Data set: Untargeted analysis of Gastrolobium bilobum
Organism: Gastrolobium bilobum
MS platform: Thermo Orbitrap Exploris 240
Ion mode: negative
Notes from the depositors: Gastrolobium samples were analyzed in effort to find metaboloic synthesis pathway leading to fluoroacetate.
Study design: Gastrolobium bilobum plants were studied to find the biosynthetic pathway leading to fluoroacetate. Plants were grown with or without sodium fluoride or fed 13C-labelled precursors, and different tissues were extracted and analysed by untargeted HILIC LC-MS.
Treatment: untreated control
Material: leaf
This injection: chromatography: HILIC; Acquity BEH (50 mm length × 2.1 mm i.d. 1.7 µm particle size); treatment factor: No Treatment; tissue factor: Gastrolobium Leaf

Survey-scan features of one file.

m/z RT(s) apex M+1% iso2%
237.8881 150 1.6e5 - -
98.9643 150 1.6e5 - -
196.8563 150 1.2e5 - -
210.9403 150 8.5e4 - -
316.8610 150 6.9e4 - -
230.9816 150 5.1e5 - -
346.8140 150 3.4e5 - -
232.9314 150 3.2e5 28 -
216.9094 150 2.9e5 - -
254.8944 150 1.6e5 - -
229.9370 150 1.4e5 - -
262.9024 150 7.6e4 - -
176.9336 150 6.4e4 - -
466.7647 150 6.3e4 - -
191.0197 150 4.9e5 - -
346.9784 150 2.1e5 - -
227.0579 150 1.2e5 - -
138.8601 150 1.1e5 - -
233.9299 150 8.7e4 - -
220.9623 150 8.0e4 - -
212.8817 150 5.0e4 - -
200.9866 150 4.9e4 - -
193.0716 150 4.5e4 - -
318.8268 151 3.1e5 - -
314.8290 151 2.8e5 - -
317.8282 151 2.8e5 - -
196.8848 151 1.9e5 - -
316.8269 151 1.9e5 - -
322.8302 151 1.7e5 - -
319.8282 151 1.6e5 - -
236.8513 151 5.7e4 - -
248.8470 151 5.7e4 - -
390.8704 151 4.7e4 - -
218.9653 151 1.7e5 - -
270.8286 151 5.8e4 - -
232.9229 151 5.1e4 - -
162.8391 151 1.4e5 - -
264.8724 151 7.8e4 - -
100.9043 151 6.5e4 - -
342.8149 151 6.2e4 - -
160.8421 151 1.2e5 - -
304.9087 151 2.9e5 22 -
187.8610 151 2.1e5 - -
272.9590 151 8.3e4 - -
189.8581 152 1.2e5 - -
96.9696 152 1.8e5 - -
214.8800 152 8.5e4 - -
354.8912 152 6.3e4 - -
294.8802 152 6.3e4 - -
230.7664 152 4.6e4 - -
434.8673 152 4.4e4 - -
91.0003 152 4.7e5 - -
160.8927 152 4.9e4 - -
146.0346 152 4.7e4 - -
296.8773 152 5.1e4 - -
102.9488 153 1.5e5 - -
226.9661 153 8.6e4 - -
306.9069 153 5.0e4 - -
321.8992 153 5.0e4 - -
68.9960 153 1.2e5 - -
91.0080 153 3.9e5 - -
264.8816 153 5.4e4 - -
386.8413 153 1.9e5 - -
87.0087 153 1.2e5 - -
224.9087 153 1.0e5 - -
155.8741 153 6.0e4 - -
192.0595 153 4.7e4 - -
482.7890 153 4.7e4 - -
91.0001 153 3.8e5 - -
234.7615 153 6.2e4 - -
340.8357 153 5.5e4 - -
472.8337 153 4.7e4 - -
232.7638 153 8.6e4 - -
338.8593 153 5.1e4 - -
404.8464 154 6.8e4 - -
100.9051 154 9.6e4 - -
207.9186 154 4.0e5 - -
227.0608 154 5.1e4 - -
128.8781 154 9.7e4 - -
229.0057 154 6.7e4 - -
82.9719 154 5.3e4 - -
162.8934 154 6.7e4 - -
163.9288 155 9.1e4 - -
193.0718 155 4.4e4 - -
288.9365 155 1.2e5 - -
227.0571 155 6.8e4 - -
182.9739 155 5.9e4 - -
226.8012 155 5.2e4 - -
102.9021 155 4.9e4 - -
108.9356 155 8.5e4 - -
98.9068 155 2.5e5 - -
187.8888 156 5.9e4 - -
142.8967 156 1.0e5 - -
182.9748 156 6.7e4 - -
353.8489 156 4.7e4 - -
275.8798 156 6.8e4 - -
226.9275 156 6.3e4 - -
184.8898 156 6.2e4 - -
328.8271 156 5.9e4 - -
280.8872 157 4.5e4 - -
172.8678 157 3.4e5 - -
227.0549 157 6.0e4 - -
189.8890 157 4.6e4 - -
138.9069 157 9.4e4 - -
502.8586 157 7.1e4 - -
183.0025 157 6.7e4 - -
248.8871 157 6.5e4 - -
318.8909 157 5.8e4 - -
136.9098 157 2.7e5 - -
182.8967 158 3.0e5 - -
144.8945 158 5.8e4 - -
126.8810 158 1.2e5 - -
182.9730 158 7.0e4 - -
170.8708 158 5.1e5 - -
100.9051 158 1.0e5 - -
285.9085 158 1.1e5 - -
229.0057 158 7.4e4 - -
161.0456 158 4.7e4 - -
227.0555 158 6.8e4 - -
96.0203 158 4.5e4 - -
372.9016 159 1.5e5 - -
434.8716 159 1.4e5 - -
564.8294 159 4.5e4 - -
337.8762 159 4.4e4 - -
225.8973 159 1.1e5 - -
190.8884 159 9.1e4 - -
227.0600 159 6.8e4 - -
188.8878 159 5.9e4 - -
114.9899 159 4.9e4 - -
192.8903 159 4.8e4 - -
320.8864 159 5.4e5 - -
192.9285 159 4.7e4 - -
394.8398 159 4.5e4 - -
229.8741 159 5.8e4 - -
128.9596 159 4.9e4 - -
304.9146 159 4.2e5 - -
242.9436 159 2.2e5 - -
182.9745 160 5.3e4 - -
175.9595 160 1.6e5 - -
310.8577 160 7.4e4 - -
440.8887 160 5.5e4 - -
146.9614 160 1.5e5 - -
68.9960 160 1.2e5 - -
176.9603 160 6.8e4 - -
178.9490 160 9.3e4 - -
450.8441 160 1.8e5 - -
518.8316 161 1.1e5 - -
335.8911 161 6.1e4 - -
321.8890 161 4.7e4 - -
120.0316 161 2.0e5 - -
466.8165 161 1.2e5 - -
159.8938 161 4.6e4 - -
310.9310 162 8.6e4 - -
191.9284 162 5.7e4 - -
456.8614 162 6.4e4 - -
178.9043 162 6.1e4 - -
227.0537 162 5.5e4 - -
186.8880 162 4.5e4 - -
182.9748 162 6.0e4 - -
326.8525 162 5.6e4 - -
68.9960 162 1.4e5 - -
121.0394 163 5.6e4 - -
388.8739 163 1.8e5 - -
534.8040 163 8.5e4 - -
102.9021 163 4.6e4 - -
187.9417 163 4.7e4 - -
183.0024 164 7.5e4 - -
129.9758 164 5.8e4 - -
180.8620 164 4.8e4 - -
100.9051 164 8.3e4 - -
220.9625 164 4.8e4 - -
68.9960 165 1.3e5 - -
183.0067 165 4.8e4 - -
212.8817 165 4.5e4 - -
229.8741 165 4.8e4 - -
227.0599 166 6.7e4 - -
182.9748 166 5.9e4 - -
144.9433 166 8.3e4 - -
229.0056 166 8.3e4 - -
68.9960 167 1.4e5 - -
68.0016 167 1.1e5 - -
100.9050 167 7.8e4 - -
229.0091 167 8.7e4 - -
182.9745 168 5.7e4 - -
187.8888 168 5.6e4 - -
100.9050 168 9.3e4 - -
212.8818 169 4.9e4 - -
80.0016 169 5.8e4 - -
207.0510 169 5.5e4 - -
203.0739 169 5.0e4 - -
338.8595 170 4.5e4 - -
183.0025 170 6.6e4 - -
100.9048 170 5.9e4 - -
182.9736 171 6.0e4 - -
191.9321 171 7.9e4 - -
182.9747 172 6.0e4 - -
229.0091 173 8.0e4 - -
66.0098 173 8.9e4 - -
146.0347 173 6.6e4 - -
232.9317 173 4.5e4 - -
226.9274 173 4.4e4 - -
298.8349 173 5.2e4 - -
256.9463 173 4.6e4 - -
100.9050 174 7.8e4 - -
408.8231 174 4.4e4 - -
182.9747 174 5.8e4 - -
289.9367 174 1.9e5 - -
179.9813 174 7.2e4 - -
207.9311 174 6.8e4 - -
192.9331 174 4.9e4 - -
180.8620 175 5.1e4 - -
232.9320 175 4.9e4 - -
100.9049 175 7.1e4 - -
258.9593 175 4.9e4 - -
256.9639 175 4.7e4 - -
181.9768 175 1.2e5 - -
150.9829 175 4.7e4 - -
326.8301 175 2.2e5 - -
227.0549 175 8.1e4 - -
248.8870 175 4.7e4 - -
280.8871 175 4.7e4 - -
344.9791 176 4.8e4 - -
188.9330 176 1.9e5 - -
182.9740 176 7.7e4 - -
152.9785 176 2.7e5 - -
239.9030 176 6.6e4 - -
306.9375 176 2.5e5 18 -
210.9497 176 1.0e5 - -
308.8637 176 8.2e4 - -
307.8560 176 5.1e4 - -
188.8877 176 4.4e4 - -
166.9937 176 1.4e5 - -
258.9514 177 1.5e5 - -
229.0056 177 1.1e5 - -
334.8636 177 9.4e4 - -
100.9050 177 7.6e4 - -
144.8944 177 6.1e4 - -
170.8333 177 4.7e4 - -
257.9550 177 1.3e5 - -
208.9770 177 7.9e4 - -
450.8438 177 4.8e4 - -
199.8868 177 1.7e5 - -
336.8588 177 5.4e5 - -
224.9087 177 1.2e5 - -
161.8845 177 8.0e4 - -
207.9762 177 1.9e5 - -
102.9488 177 1.6e5 - -
366.9845 177 1.1e5 - -
353.8490 177 7.3e4 - -
316.8014 177 5.1e4 - -
128.9596 177 4.4e4 - -
231.9552 177 7.0e4 - -
136.9837 177 6.0e4 - -
202.9609 177 4.9e4 - -
182.9992 178 2.3e5 - -
280.9384 178 1.1e5 - -
482.7889 178 6.3e4 - -
154.9742 178 5.1e5 - -
68.9960 178 1.9e5 - -
93.0206 178 1.5e5 - -
476.7761 178 5.8e4 - -
80.0016 178 5.6e4 - -
235.9261 178 2.6e5 - -
164.9286 178 5.3e4 - -
232.9522 178 9.7e4 - -
210.8841 178 8.9e4 - -
128.9749 178 6.0e4 - -
204.9565 179 2.2e5 - -
337.8610 179 7.4e4 - -
246.9878 179 5.2e4 - -
227.0600 179 9.5e4 - -
232.7638 179 7.4e4 - -
190.9226 179 4.8e4 - -
346.9784 179 2.0e5 - -
100.9051 179 7.5e4 - -
335.8912 179 5.8e4 - -
162.8935 179 5.5e4 - -
159.8868 179 1.2e5 - -
297.9849 179 6.5e4 - -
230.7664 179 5.9e4 - -
191.9323 179 5.9e4 - -
207.9311 179 5.3e4 - -
178.9574 179 4.9e4 - -
226.8012 179 6.1e4 - -
275.8798 179 6.0e4 - -
163.0248 180 1.0e5 - -
184.9504 180 8.4e4 - -
197.8898 180 4.7e5 - -
256.9464 180 5.0e4 - -
410.8121 180 4.6e4 - -
75.0087 180 2.3e5 - -
214.8799 180 1.1e5 - -
234.7615 180 6.5e4 - -
161.0456 180 5.5e4 - -
212.8817 181 7.5e4 - -
316.8014 181 4.9e4 - -
100.9051 181 8.1e4 - -
91.0243 181 6.3e4 - -
195.8945 181 5.7e4 - -
180.8619 181 5.1e4 - -
90.9998 181 4.0e5 - -
153.9000 181 8.3e4 - -
194.9888 181 4.6e4 - -
386.8412 181 2.1e5 15 -
476.7761 181 4.7e4 - -
182.9746 182 7.3e4 - -
190.8884 182 5.6e4 - -
174.8649 182 5.8e4 - -
82.9719 182 5.2e4 - -
146.0347 182 5.0e4 - -
182.9971 182 2.4e5 - -
229.0057 182 9.3e4 - -
248.8870 182 6.5e4 - -
207.0510 182 6.1e4 - -
87.0087 183 1.8e5 - -
246.9877 183 7.0e4 - -
182.9802 183 1.8e5 - -
68.0016 183 1.5e5 - -
210.9836 183 1.1e5 - -
68.9960 183 1.6e5 - -
340.8358 183 6.9e4 - -
404.8462 183 1.3e5 - -
191.9322 183 7.1e4 - -
187.8610 184 2.9e5 - -
191.0198 184 1.9e5 - -
229.0057 184 7.1e4 - -
146.0347 184 7.1e4 - -
114.9898 184 4.6e4 - -
184.9928 184 1.4e5 - -
196.8943 184 7.9e4 - -
128.9596 184 4.9e4 - -
227.0555 184 7.8e4 - -
456.8611 184 6.9e4 - -
540.8216 184 4.4e4 - -
190.8425 185 5.1e4 - -
189.8581 185 2.0e5 - -
152.9786 185 5.1e4 - -
376.8126 185 6.4e4 - -
80.0016 185 5.5e4 - -
191.8552 186 5.3e4 - -
275.8797 186 4.7e4 - -
100.9050 186 5.3e4 - -
316.8744 186 4.4e4 - -
227.0568 186 7.6e4 - -
472.8336 187 1.2e5 - -
66.0098 187 1.0e5 - -
161.0456 187 4.4e4 - -
144.9919 187 4.6e4 - -
258.9159 187 3.6e5 - -
163.9858 187 5.1e4 - -
227.0534 188 6.5e4 - -
82.9719 188 4.5e4 - -
244.9854 188 9.3e4 - -
338.8593 188 4.7e4 - -
408.8231 188 7.5e4 - -
227.0614 189 4.5e4 - -
264.8818 189 6.6e4 - -
191.9321 189 5.0e4 - -
87.0087 190 1.6e5 - -
114.9899 190 4.7e4 - -
129.9758 190 1.5e5 - -
164.8362 190 1.1e5 - -
112.9804 190 4.6e4 - -
227.0541 190 6.1e4 - -
168.8363 190 4.5e4 - -
332.8694 191 6.8e4 - -
80.0016 191 5.7e4 - -
135.0424 191 5.6e4 - -
240.8709 191 4.8e4 - -
229.0058 191 7.4e4 - -
312.9266 191 4.7e4 - -
144.9918 191 4.5e4 - -
182.9747 191 8.1e4 - -
378.9184 192 4.6e4 - -
540.8212 192 5.1e4 - -
183.0035 192 5.0e4 - -
271.1662 193 4.4e4 - -
128.9596 193 5.4e4 - -
326.9034 193 3.0e5 - -
162.8391 193 2.8e5 - -
310.9310 193 8.5e4 - -
116.9285 193 8.9e4 - -
344.9791 194 7.4e4 - -
66.0098 194 8.2e4 - -
462.8783 194 6.6e4 - -
227.0586 195 7.2e4 - -
183.0024 195 5.4e4 - -
190.8884 195 4.8e4 - -
224.8035 195 8.2e4 - -
146.0347 195 5.9e4 - -
160.8420 195 2.7e5 - -
68.9960 196 1.3e5 - -
87.0087 196 1.4e5 - -
194.9886 196 5.2e4 - -
316.8746 197 6.6e4 - -
157.8719 197 5.9e4 - -
68.9959 197 1.4e5 - -
227.0564 197 6.8e4 - -
155.8742 197 1.0e5 - -
273.0203 197 4.7e4 - -
